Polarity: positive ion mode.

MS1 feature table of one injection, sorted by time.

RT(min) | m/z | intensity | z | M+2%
16.68 | 558.508 | 3.1e1 | - | -
16.68 | 693.699 | 2.1e1 | - | -
16.68 | 217.108 | 1.4e1 | - | -
16.68 | 524.514 | 6.6e1 | - | -
16.68 | 574.529 | 6.2e1 | - | -
16.68 | 662.650 | 5.4e1 | - | -
16.68 | 674.649 | 4.7e1 | - | -
16.68 | 628.573 | 4.7e1 | - | -
16.68 | 399.307 | 3.4e1 | - | -
16.68 | 631.594 | 3.0e1 | - | -
16.68 | 784.595 | 2.9e1 | - | -
16.68 | 696.645 | 1.9e1 | - | -
16.69 | 783.574 | 4.8e1 | - | -
16.69 | 702.855 | 2.9e1 | - | -
16.69 | 452.429 | 1.6e1 | - | -
16.70 | 676.668 | 4.4e1 | - | -
16.70 | 553.551 | 4.3e1 | - | -
16.70 | 504.452 | 2.6e1 | - | -
16.70 | 485.365 | 2.4e1 | - | -
16.70 | 513.526 | 2.2e1 | - | -
16.71 | 371.315 | 3.9e1 | - | -
16.71 | 556.582 | 3.4e1 | - | -
16.71 | 611.625 | 3.2e1 | - | -
16.71 | 670.631 | 3.1e1 | - | -
16.71 | 718.727 | 2.0e1 | 1 | -
16.71 | 456.453 | 1.2e1 | - | -
16.72 | 522.502 | 5.8e1 | - | -
16.72 | 588.545 | 5.0e1 | - | -
16.72 | 621.618 | 4.2e1 | - | -
16.72 | 642.603 | 4.0e1 | - | -
16.72 | 633.618 | 3.7e1 | - | -
16.72 | 603.562 | 3.3e1 | - | -
16.72 | 506.470 | 3.2e1 | - | -
16.72 | 514.533 | 2.2e1 | - | -
16.72 | 495.464 | 2.1e1 | - | -
16.72 | 511.512 | 2.0e1 | - | -
16.72 | 667.719 | 1.8e1 | - | -
16.72 | 197.973 | 1.4e1 | - | -
16.73 | 650.656 | 5.9e1 | - | -
16.73 | 508.480 | 5.6e1 | - | -
16.73 | 443.330 | 4.0e1 | - | -
16.73 | 598.630 | 2.8e1 | - | -
16.73 | 659.632 | 2.7e1 | - | -
16.73 | 517.448 | 1.7e1 | - | -
16.73 | 644.613 | 5.6e1 | - | -
16.73 | 662.662 | 5.6e1 | - | -
16.73 | 678.679 | 4.5e1 | - | -
16.73 | 546.502 | 3.8e1 | - | -
16.73 | 688.674 | 3.7e1 | - | -
16.73 | 617.579 | 3.7e1 | - | -
16.73 | 702.695 | 3.2e1 | - | -
16.73 | 686.666 | 2.7e1 | - | -
16.73 | 575.410 | 2.4e1 | - | -
16.74 | 498.902 | 4.0e1 | - | -
16.74 | 569.574 | 3.9e1 | - | -
16.74 | 521.490 | 2.2e1 | - | -
16.74 | 671.659 | 1.6e1 | - | -
16.75 | 630.597 | 6.1e1 | - | -
16.75 | 581.574 | 5.0e1 | - | -
16.75 | 664.667 | 4.8e1 | - | -
16.75 | 546.493 | 3.8e1 | - | -
16.75 | 680.689 | 3.5e1 | - | -
16.75 | 657.601 | 2.4e1 | - | -
16.75 | 392.296 | 2.3e1 | - | -
16.75 | 357.249 | 1.7e1 | - | -
16.76 | 660.637 | 5.8e1 | - | -
16.76 | 690.692 | 2.9e1 | - | -
16.76 | 692.687 | 2.8e1 | - | -
16.76 | 545.469 | 1.7e1 | - | -
16.77 | 526.537 | 5.8e1 | - | -
16.77 | 540.546 | 5.4e1 | - | -
16.77 | 658.625 | 5.3e1 | - | -
16.77 | 186.147 | 2.0e1 | - | -
16.78 | 605.583 | 5.2e1 | - | -
16.78 | 512.510 | 4.3e1 | - | -
16.78 | 589.551 | 3.8e1 | - | -
16.78 | 597.616 | 3.6e1 | - | -
16.78 | 326.877 | 2.4e1 | - | -
16.78 | 673.889 | 1.9e1 | - | -
16.78 | 141.959 | 1.8e1 | - | -
16.79 | 565.549 | 4.9e1 | - | -
16.79 | 626.566 | 3.1e1 | - | -
16.79 | 497.488 | 2.3e1 | - | -
16.79 | 530.471 | 2.0e1 | - | -
16.79 | 619.452 | 1.9e1 | - | -
16.79 | 598.484 | 1.9e1 | - | -
16.79 | 585.504 | 1.5e1 | - | -
16.79 | 713.692 | 1.4e1 | - | -
16.79 | 717.697 | 1.4e1 | - | -
16.79 | 642.590 | 4.8e1 | - | -
16.79 | 674.664 | 4.2e1 | - | -
16.79 | 614.562 | 3.2e1 | - | -
16.79 | 645.623 | 3.0e1 | - | -
16.79 | 530.841 | 2.0e1 | - | -
16.80 | 399.305 | 4.1e1 | - | -
16.80 | 682.622 | 2.5e1 | - | -
16.80 | 494.476 | 2.5e1 | - | -
16.80 | 571.493 | 1.7e1 | - | -
16.81 | 512.517 | 4.8e1 | - | -
16.81 | 586.531 | 4.4e1 | - | -
16.81 | 507.468 | 3.1e1 | - | -
16.81 | 498.498 | 3.0e1 | - | -
16.81 | 726.690 | 1.6e1 | - | -
16.82 | 676.668 | 5.1e1 | - | -
16.82 | 635.627 | 4.8e1 | - | -
16.82 | 686.652 | 3.4e1 | 1 | -
16.82 | 385.293 | 2.3e1 | - | -
16.82 | 397.313 | 2.3e1 | - | -
16.82 | 516.453 | 2.0e1 | - | -
16.82 | 742.723 | 1.8e1 | - | -
16.82 | 838.845 | 1.4e1 | - | -
16.83 | 602.558 | 6.8e1 | - | -
16.83 | 510.497 | 5.0e1 | 1 | -
16.83 | 664.660 | 3.9e1 | - | -
16.83 | 492.456 | 3.0e1 | - | -
16.83 | 640.569 | 2.8e1 | - | -
16.83 | 706.709 | 2.3e1 | - | -
16.83 | 149.928 | 1.4e1 | - | -
16.83 | 401.292 | 1.2e1 | - | -
16.84 | 548.517 | 6.6e1 | - | -
16.84 | 602.568 | 5.7e1 | - | -
16.84 | 520.481 | 4.7e1 | - | -
16.84 | 619.592 | 4.5e1 | - | -
16.84 | 621.619 | 4.3e1 | - | -
16.84 | 539.529 | 4.2e1 | - | -
16.84 | 631.587 | 3.5e1 | - | -
16.84 | 484.486 | 3.2e1 | - | -
16.84 | 480.454 | 2.4e1 | - | -
16.84 | 341.266 | 1.8e1 | - | -
16.84 | 147.932 | 1.8e1 | - | -
16.84 | 744.731 | 1.8e1 | - | -
16.84 | 462.853 | 1.2e1 | - | -
16.84 | 536.520 | 7.0e1 | - | -
16.84 | 672.642 | 4.6e1 | - | -
16.84 | 506.462 | 3.3e1 | - | -
16.84 | 686.669 | 2.9e1 | - | -
16.84 | 170.101 | 2.0e1 | - | -
16.84 | 415.267 | 1.6e1 | - | -
16.85 | 646.624 | 7.0e1 | - | -
16.85 | 563.536 | 3.9e1 | - | -
16.85 | 659.623 | 2.9e1 | - | -
16.85 | 682.645 | 2.4e1 | 1 | -
16.85 | 654.577 | 2.4e1 | - | -
16.85 | 573.525 | 2.3e1 | - | -
16.85 | 550.188 | 2.1e1 | - | -
16.86 | 524.515 | 6.3e1 | - | -
16.86 | 628.575 | 5.2e1 | - | -
16.86 | 664.678 | 5.0e1 | - | -
16.86 | 688.666 | 4.6e1 | - | -
16.86 | 538.164 | 3.7e1 | - | -
16.86 | 670.626 | 3.5e1 | - | -
16.86 | 615.562 | 3.3e1 | - | -
16.86 | 561.518 | 3.2e1 | - | -
16.86 | 542.563 | 3.1e1 | - | -
16.86 | 541.556 | 3.0e1 | - | -
16.86 | 587.531 | 2.8e1 | - | -
16.86 | 673.637 | 2.4e1 | - | -
16.86 | 502.452 | 1.3e1 | - | -
16.87 | 498.894 | 4.5e1 | - | -
16.87 | 541.129 | 3.9e1 | - | -
16.87 | 566.878 | 3.7e1 | - | -
16.87 | 338.338 | 2.6e1 | - | -
16.87 | 700.674 | 2.4e1 | - | -
16.87 | 838.827 | 2.1e1 | - | -
16.87 | 571.597 | 1.4e1 | - | -
16.88 | 540.540 | 5.8e1 | - | -
16.88 | 362.929 | 5.8e1 | - | -
16.88 | 496.485 | 4.1e1 | - | -
16.88 | 545.464 | 2.3e1 | - | -
16.88 | 719.740 | 1.4e1 | - | -
16.89 | 560.514 | 5.8e1 | - | -
16.89 | 539.534 | 3.6e1 | - | -
16.89 | 558.494 | 2.9e1 | - | -
16.89 | 643.592 | 2.7e1 | - | -
16.90 | 399.310 | 4.1e1 | - | -
16.90 | 645.606 | 3.6e1 | - | -
16.90 | 391.283 | 3.2e1 | - | -
16.90 | 629.572 | 3.0e1 | - | -
16.90 | 527.535 | 2.9e1 | - | -
16.90 | 466.420 | 2.3e1 | - | -
16.90 | 537.910 | 2.2e1 | - | -
16.90 | 500.522 | 1.6e1 | - | -
16.90 | 537.513 | 3.8e1 | - | -
16.90 | 689.682 | 2.7e1 | - | -
16.90 | 513.511 | 2.2e1 | - | -
16.90 | 457.334 | 2.2e1 | - | -
16.91 | 609.612 | 5.9e1 | - | -
16.91 | 512.515 | 5.8e1 | - | -
16.91 | 577.558 | 4.8e1 | - | -
16.91 | 635.647 | 4.3e1 | - | -
16.91 | 692.706 | 3.7e1 | - | -
16.91 | 124.087 | 1.4e1 | - | -
16.92 | 600.556 | 5.5e1 | - | -
16.92 | 674.653 | 5.2e1 | 1 | -
16.92 | 597.615 | 4.1e1 | - | -
16.92 | 611.632 | 3.7e1 | - | -
16.92 | 938.761 | 1.4e1 | - | -
16.93 | 581.578 | 5.0e1 | - | -
16.93 | 586.522 | 3.4e1 | - | -
16.93 | 533.481 | 3.0e1 | - | -
16.93 | 716.691 | 2.5e1 | - | -
16.93 | 802.785 | 2.3e1 | - | -
16.93 | 102.091 | 2.1e1 | - | -
16.93 | 870.788 | 1.6e1 | - | -
16.94 | 633.613 | 5.3e1 | - | -
16.94 | 567.554 | 5.0e1 | - | -
16.94 | 455.378 | 3.0e1 | - | -
16.94 | 668.609 | 2.9e1 | - | -
16.94 | 464.422 | 1.9e1 | - | -
16.95 | 510.496 | 5.3e1 | - | -
16.95 | 638.657 | 5.2e1 | - | -
16.95 | 664.671 | 4.9e1 | - | -
16.95 | 651.668 | 3.5e1 | - | -
16.95 | 570.599 | 3.5e1 | - | -
16.95 | 569.592 | 3.1e1 | - | -
16.95 | 555.565 | 3.0e1 | - | -
16.95 | 691.693 | 2.6e1 | - | -
16.95 | 517.454 | 2.2e1 | - | -
16.95 | 149.931 | 2.0e1 | - | -
16.95 | 481.458 | 1.5e1 | - | -
16.95 | 532.477 | 3.9e1 | - | -
16.95 | 615.562 | 2.9e1 | - | -
16.95 | 584.610 | 2.7e1 | - | -
16.95 | 734.788 | 2.7e1 | - | -
16.95 | 669.617 | 2.1e1 | - | -
16.95 | 478.453 | 2.0e1 | - | -
16.95 | 470.467 | 1.9e1 | - | -
16.95 | 530.841 | 1.6e1 | - | -
16.95 | 599.521 | 1.6e1 | - | -
16.95 | 217.109 | 1.4e1 | - | -
16.95 | 527.429 | 1.3e1 | - | -
16.96 | 443.331 | 4.6e1 | - | -
16.96 | 539.541 | 4.0e1 | - | -
16.96 | 498.504 | 3.8e1 | - | -
16.96 | 484.468 | 3.1e1 | - | -
16.96 | 518.472 | 2.3e1 | - | -
16.96 | 640.559 | 2.3e1 | - | -
16.96 | 557.465 | 1.7e1 | - | -
16.96 | 415.290 | 1.5e1 | - | -
16.97 | 549.514 | 3.8e1 | - | -
16.97 | 532.490 | 3.1e1 | - | -
16.97 | 558.500 | 3.0e1 | - | -
16.97 | 469.927 | 2.9e1 | - | -
16.97 | 492.457 | 2.6e1 | - | -
16.97 | 559.507 | 2.2e1 | - | -
16.97 | 619.436 | 2.2e1 | - | -
16.97 | 556.484 | 2.1e1 | - | -
16.97 | 575.417 | 2.0e1 | - | -
16.97 | 673.888 | 1.9e1 | - | -
16.98 | 633.602 | 4.4e1 | - | -
16.98 | 585.504 | 2.4e1 | - | -
16.98 | 543.455 | 2.1e1 | - | -
16.98 | 938.786 | 1.3e1 | - | -
16.99 | 478.439 | 2.2e1 | - | -
16.99 | 521.481 | 2.1e1 | - | -
17.00 | 226.184 | 4.9e1 | - | -
17.00 | 303.310 | 3.3e1 | - | -
17.00 | 617.591 | 3.1e1 | - | -
17.00 | 193.159 | 2.6e1 | - | -
17.01 | 697.643 | 6.5e1 | 1 | -
17.01 | 685.433 | 5.4e1 | - | -
17.01 | 482.464 | 4.0e1 | - | -
17.01 | 681.687 | 1.9e1 | - | -
17.01 | 112.111 | 1.2e1 | - | -
17.01 | 512.510 | 5.5e1 | - | -
17.01 | 175.151 | 3.1e1 | - | -
17.01 | 714.669 | 2.2e1 | - | -
17.01 | 248.163 | 1.4e1 | - | -
17.01 | 543.553 | 1.3e1 | - | -
17.02 | 597.610 | 3.0e1 | - | -
17.02 | 528.555 | 2.1e1 | - | -
17.02 | 136.019 | 1.6e1 | - | -
17.02 | 476.436 | 1.2e1 | - | -
17.03 | 600.542 | 4.3e1 | - | -
17.03 | 959.582 | 3.6e1 | - | -
17.03 | 555.572 | 3.2e1 | - | -
17.03 | 535.503 | 3.0e1 | - | -
17.03 | 511.505 | 3.0e1 | - | -
17.03 | 541.552 | 2.5e1 | - | -
17.03 | 667.689 | 1.9e1 | - | -
17.04 | 494.471 | 4.2e1 | - | -
17.04 | 572.517 | 4.0e1 | - | -
17.04 | 527.538 | 2.7e1 | - | -
17.04 | 653.678 | 2.6e1 | - | -
17.04 | 663.456 | 2.5e1 | - | -
17.04 | 537.915 | 2.5e1 | - | -
17.04 | 111.019 | 1.8e1 | - | -
17.04 | 477.407 | 1.5e1 | - | -
17.04 | 170.101 | 1.4e1 | - | -
17.05 | 523.503 | 3.8e1 | - | -
17.05 | 414.270 | 2.8e1 | - | -
17.05 | 147.933 | 2.3e1 | - | -
17.05 | 186.151 | 2.3e1 | - | -
17.05 | 571.586 | 1.8e1 | - | -
17.06 | 532.485 | 5.4e1 | - | -
17.06 | 546.495 | 5.2e1 | - | -
17.06 | 614.563 | 5.2e1 | - | -
17.06 | 577.549 | 4.5e1 | - | -
17.06 | 675.654 | 4.1e1 | - | -
17.06 | 645.615 | 4.0e1 | - | -
17.06 | 575.525 | 3.7e1 | - | -
17.06 | 619.431 | 3.1e1 | - | -
17.06 | 679.668 | 2.8e1 | - | -
17.06 | 495.467 | 2.5e1 | - | -
17.06 | 528.542 | 2.5e1 | - | -
17.06 | 593.572 | 6.7e1 | - | -
17.06 | 619.599 | 5.6e1 | - | -
17.06 | 635.630 | 5.3e1 | - | -
17.06 | 452.423 | 3.5e1 | - | -
17.06 | 544.479 | 3.3e1 | - | -
17.06 | 687.653 | 2.8e1 | - | -
17.06 | 502.429 | 2.4e1 | - | -
17.06 | 509.480 | 2.3e1 | - | -
17.06 | 367.314 | 2.1e1 | - | -
17.06 | 327.252 | 1.8e1 | - | -
17.06 | 449.384 | 1.4e1 | - | -
17.07 | 673.649 | 4.8e1 | - | -
17.07 | 702.851 | 4.4e1 | - | -
17.07 | 486.493 | 1.7e1 | - | -
17.08 | 672.632 | 6.0e1 | - | -
17.08 | 674.655 | 6.0e1 | - | -
17.08 | 520.490 | 5.4e1 | - | -
17.08 | 569.580 | 4.4e1 | - | -
17.08 | 519.455 | 2.7e1 | - | -
17.08 | 703.692 | 2.5e1 | - | -
17.08 | 407.340 | 2.0e1 | - | -
17.08 | 197.976 | 1.9e1 | - | -
17.08 | 741.870 | 1.9e1 | - | -
17.08 | 450.404 | 1.4e1 | - | -
17.09 | 581.579 | 6.7e1 | - | -
17.09 | 652.669 | 5.9e1 | - | -
17.09 | 551.532 | 5.4e1 | - | -
17.09 | 537.522 | 3.8e1 | - | -
17.09 | 691.681 | 3.0e1 | - | -
17.09 | 938.767 | 1.9e1 | - | -
17.09 | 471.340 | 1.9e1 | - | -
17.10 | 567.569 | 6.3e1 | - | -
17.10 | 508.480 | 5.9e1 | - | -
17.10 | 637.649 | 5.8e1 | - | -
17.10 | 506.474 | 5.4e1 | - | -
17.10 | 702.678 | 4.0e1 | - | -
17.10 | 441.307 | 3.6e1 | - | -
17.10 | 470.466 | 2.3e1 | - | -
17.10 | 149.934 | 2.2e1 | - | -
17.10 | 516.460 | 2.1e1 | - | -
17.11 | 589.553 | 4.8e1 | - | -
17.11 | 603.566 | 4.3e1 | - | -
17.11 | 605.889 | 3.0e1 | - | -
17.11 | 671.627 | 2.9e1 | - | -
17.11 | 730.710 | 2.8e1 | - | -
17.11 | 457.331 | 2.2e1 | - | -
17.11 | 371.264 | 1.3e1 | - | -
17.12 | 566.886 | 6.3e1 | - | -
17.12 | 678.678 | 6.2e1 | - | -
17.12 | 642.589 | 6.1e1 | 1 | -
17.12 | 631.597 | 5.4e1 | - | -
17.12 | 651.655 | 4.5e1 | - | -
17.12 | 549.528 | 4.2e1 | - | -
17.12 | 689.669 | 2.9e1 | - | -
17.12 | 468.455 | 2.1e1 | - | -
17.12 | 532.476 | 4.5e1 | - | -
17.12 | 629.570 | 4.2e1 | - | -
17.12 | 673.638 | 3.9e1 | - | -
17.12 | 541.539 | 3.9e1 | - | -
17.12 | 700.676 | 3.7e1 | - | -
17.12 | 615.557 | 3.4e1 | - | -
17.12 | 518.463 | 3.4e1 | - | -
17.12 | 468.446 | 2.7e1 | - | -
17.12 | 491.424 | 1.9e1 | - | -
17.12 | 733.740 | 1.4e1 | - | -
17.13 | 469.920 | 5.0e1 | - | -
17.13 | 514.533 | 3.2e1 | - | -
17.13 | 414.271 | 2.6e1 | - | -
17.13 | 497.479 | 2.5e1 | - | -
17.13 | 313.231 | 2.5e1 | - | -
17.13 | 170.096 | 2.0e1 | - | -
17.13 | 456.466 | 1.6e1 | - | -
17.13 | 105.956 | 1.3e1 | - | -
17.14 | 498.504 | 4.9e1 | - | -
17.14 | 716.698 | 3.8e1 | - | -
17.14 | 509.488 | 3.4e1 | - | -
17.14 | 527.544 | 3.2e1 | - | -
17.14 | 718.707 | 3.1e1 | - | -
17.14 | 705.719 | 2.7e1 | - | -
17.14 | 870.774 | 2.6e1 | - | -
17.15 | 674.649 | 6.1e1 | - | -
17.15 | 623.620 | 5.8e1 | - | -
17.15 | 659.622 | 3.1e1 | - | -
17.15 | 533.481 | 2.6e1 | - | -
17.15 | 726.699 | 2.4e1 | - | -
17.15 | 505.441 | 2.0e1 | - | -
17.16 | 770.844 | 5.5e1 | - | -
17.16 | 656.617 | 4.7e1 | - | -
17.16 | 629.580 | 4.1e1 | - | -
17.16 | 670.622 | 3.7e1 | - | -
17.16 | 587.526 | 3.2e1 | - | -
17.16 | 535.499 | 3.0e1 | - | -
17.16 | 708.729 | 2.7e1 | - | -
17.16 | 491.436 | 1.9e1 | - | -
17.16 | 541.426 | 1.5e1 | - | -
